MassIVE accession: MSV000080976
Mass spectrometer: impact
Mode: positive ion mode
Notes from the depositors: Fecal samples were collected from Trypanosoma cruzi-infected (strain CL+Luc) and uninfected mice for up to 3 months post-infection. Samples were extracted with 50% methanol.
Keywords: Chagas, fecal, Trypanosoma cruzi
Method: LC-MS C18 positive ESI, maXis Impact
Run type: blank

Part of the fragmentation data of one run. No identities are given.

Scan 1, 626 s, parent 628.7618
TALL (>33%): 628.756. SHORT (<8%): 90.982	117.094	175.138	186.130	226.958	313.201	371.248.

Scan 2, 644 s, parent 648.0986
TALL (>33%): 648.104. MEDIUM (8-33%): 87.050	158.966	175.136	646.427. SHORT (<8%): 632.410.

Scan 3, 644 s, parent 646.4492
TALL (>33%): 87.049	117.094	157.103	175.136	417.250	632.419.

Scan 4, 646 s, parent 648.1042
TALL (>33%): 646.432	648.103. MEDIUM (8-33%): 117.096	175.137	467.307. SHORT (<8%): 87.046	389.253.

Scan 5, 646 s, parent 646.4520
TALL (>33%): 87.047	216.928	226.955	632.094	632.422.

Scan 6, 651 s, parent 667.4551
TALL (>33%): 667.452. MEDIUM (8-33%): 87.050	226.955. SHORT (<8%): 117.095	145.091	158.967	175.139	216.926	233.175	261.173	362.829	389.260.

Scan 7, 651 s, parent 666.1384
TALL (>33%): 87.050	117.095	226.954. MEDIUM (8-33%): 90.982	115.080	158.965	175.135	313.202	389.252	646.449	651.437	663.417	663.463.

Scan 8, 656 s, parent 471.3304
TALL (>33%): 471.330. SHORT (<8%): 135.009.

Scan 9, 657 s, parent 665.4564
TALL (>33%): 87.049	117.096	226.955	651.442	663.421. MEDIUM (8-33%): 158.965	203.132	652.095	662.453	663.477.

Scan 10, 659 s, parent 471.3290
TALL (>33%): 471.330. SHORT (<8%): 135.004.

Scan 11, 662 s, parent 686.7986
TALL (>33%): 686.800. MEDIUM (8-33%): 87.050. SHORT (<8%): 81.035	90.982	117.096	175.138	203.133	226.954	356.214	371.232	417.244	447.286	671.114	683.450	683.944.

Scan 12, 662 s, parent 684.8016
TALL (>33%): 87.050	117.097	417.250. MEDIUM (8-33%): 158.967	203.130	226.951	447.297.

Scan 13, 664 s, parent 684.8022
TALL (>33%): 87.048	117.096	157.127	175.138	203.132	475.290	670.787. MEDIUM (8-33%): 81.038	99.086	233.179	287.184	291.215	533.330.

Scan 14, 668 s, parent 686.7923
TALL (>33%): 686.795. MEDIUM (8-33%): 87.050. SHORT (<8%): 81.038	117.093	145.090	157.125	175.135	186.130	200.126	203.129	341.191	423.261	533.325	670.780	671.120	684.460.

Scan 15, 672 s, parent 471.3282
TALL (>33%): 471.332. SHORT (<8%): 471.276.

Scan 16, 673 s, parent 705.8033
TALL (>33%): 705.802. MEDIUM (8-33%): 87.049	158.968	226.954	691.130. SHORT (<8%): 88.051	117.095	200.124	203.131	261.176	417.243	475.287	686.456.

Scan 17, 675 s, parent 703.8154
TALL (>33%): 87.050	117.095	200.124	203.131	226.953. MEDIUM (8-33%): 158.968	215.147	341.196	362.928	394.251	417.243	475.286	533.323	669.432	690.133	690.459.

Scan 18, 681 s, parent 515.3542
TALL (>33%): 515.354. SHORT (<8%): 175.039	176.069.

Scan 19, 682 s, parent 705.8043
TALL (>33%): 705.805. MEDIUM (8-33%): 87.050	203.132	226.954. SHORT (<8%): 81.038	88.053	117.096	145.090	157.129	175.137	186.126	200.122	341.201	394.247	452.790	481.308	626.913	686.456	690.130	690.460	691.128.

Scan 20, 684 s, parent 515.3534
TALL (>33%): 515.356. SHORT (<8%): 175.038	469.317	513.332	513.412.

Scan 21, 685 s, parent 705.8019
TALL (>33%): 705.802. MEDIUM (8-33%): 87.050	226.955. SHORT (<8%): 117.097	175.137	186.131	200.123	203.133	261.169	591.366	597.908	690.127.

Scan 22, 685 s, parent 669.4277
TALL (>33%): 669.431. MEDIUM (8-33%): 158.968	226.952	666.767	667.107	667.455. SHORT (<8%): 87.050	420.822	666.206	666.434	667.792.

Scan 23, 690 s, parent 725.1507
TALL (>33%): 725.149. MEDIUM (8-33%): 87.051	200.126	203.130. SHORT (<8%): 117.095	175.135	216.920	226.951	261.169	287.688	319.222	417.247	475.285	704.967	705.476	706.137	706.471	707.449	709.487	709.812	710.142.

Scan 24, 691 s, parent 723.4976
TALL (>33%): 87.049	203.132. MEDIUM (8-33%): 99.086	200.127	226.951	233.174	258.163	417.242	452.290	649.419	684.462	706.149	709.477	709.809	721.478.

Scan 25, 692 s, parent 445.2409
TALL (>33%): 443.330	445.242. MEDIUM (8-33%): 399.235	443.296. SHORT (<8%): 176.070	341.199.

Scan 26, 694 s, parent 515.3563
TALL (>33%): 515.356. SHORT (<8%): 158.972	175.043	469.317	513.337	513.414.

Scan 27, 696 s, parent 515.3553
TALL (>33%): 515.357. SHORT (<8%): 175.037.

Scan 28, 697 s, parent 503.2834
TALL (>33%): 503.282. MEDIUM (8-33%): 457.277	501.331	501.375. SHORT (<8%): 158.969	162.998	458.284.

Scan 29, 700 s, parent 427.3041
TALL (>33%): 427.305. MEDIUM (8-33%): 90.982	158.968. SHORT (<8%): 226.954	425.292.

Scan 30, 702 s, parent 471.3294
TALL (>33%): 471.330. SHORT (<8%): 471.244.

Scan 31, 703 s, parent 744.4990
TALL (>33%): 744.497. MEDIUM (8-33%): 87.050	200.122. SHORT (<8%): 81.038	99.086	175.138	203.130	229.146	261.169	341.196	394.244	539.351	591.370	724.808	725.496	725.823	728.828	729.160	729.498.

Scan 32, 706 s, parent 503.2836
TALL (>33%): 503.284. MEDIUM (8-33%): 457.280	501.340. SHORT (<8%): 158.970	458.288.

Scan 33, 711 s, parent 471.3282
TALL (>33%): 471.330. SHORT (<8%): 135.008.

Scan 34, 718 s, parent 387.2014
TALL (>33%): 385.258	387.202. MEDIUM (8-33%): 341.197. SHORT (<8%): 80.954	283.161.

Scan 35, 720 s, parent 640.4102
TALL (>33%): 640.409. MEDIUM (8-33%): 617.409.
